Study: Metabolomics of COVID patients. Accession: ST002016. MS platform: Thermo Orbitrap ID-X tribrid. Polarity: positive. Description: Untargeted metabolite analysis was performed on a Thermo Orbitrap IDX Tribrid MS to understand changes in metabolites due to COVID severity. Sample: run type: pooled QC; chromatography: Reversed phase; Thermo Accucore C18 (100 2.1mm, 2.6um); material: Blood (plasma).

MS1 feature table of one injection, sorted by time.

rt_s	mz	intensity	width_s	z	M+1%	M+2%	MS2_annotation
487	189.0870	5.5e6	111	-	-	-	C7H13N2O4+
488	116.9861	6.5e6	34	-	-	-
491	187.0714	3.4e6	89	-	-	-
492	84.9599	1.3e7	7	-	-	-
495	163.0606	2.4e6	17	-	-	-
499	116.9861	6.5e6	8	-	-	-
500	84.9599	1.3e7	6	-	-	-
509	84.9600	1.3e7	3	-	-	-
510	84.9599	1.3e7	11	-	-	-
510	116.9861	6.9e6	13	-	-	-
512	84.9599	1.4e7	3	-	-	-
513	171.1493	6.4e6	3	1	9	-
514	239.0914	3.5e6	5	1	12	-
515	84.9599	1.3e7	5	-	-	-
517	116.9860	6.8e6	9	-	-	-
518	425.1870	3.1e7	6	1	18	32
521	84.9599	1.4e7	6	-	-	-
523	310.2014	2.4e6	7	-	-	-
524	84.9599	1.4e7	5	-	-	-
527	116.9861	7.1e6	8	-	-	-
530	84.9599	1.4e7	2	-	-	-
531	84.9600	1.4e7	2	-	-	-
532	84.9599	1.5e7	8	-	-	-
532	116.9861	7.7e6	9	-	-	-
535	84.9599	1.4e7	3	-	-	-
538	84.9599	1.4e7	6	-	-	-
538	116.9861	7.0e6	4	-	-	-
540	116.9860	7.2e6	2	-	-	-
541	241.2035	5.9e6	6	2	31	-
542	235.0925	1.1e8	29	-	-	-
542	84.9599	1.5e7	3	-	-	-
542	116.9861	7.6e6	5	-	-	-
543	84.9600	1.3e7	2	-	-	-
546	84.9600	1.4e7	2	-	-	-
548	116.9861	6.9e6	4	-	-	-
551	310.2014	3.7e6	6	1	20	2
553	84.9599	1.3e7	4	-	-	-
554	288.2172	1.9e7	6	1	14	1
557	116.9861	7.2e6	3	-	-	-
559	84.9599	1.4e7	10	-	-	-
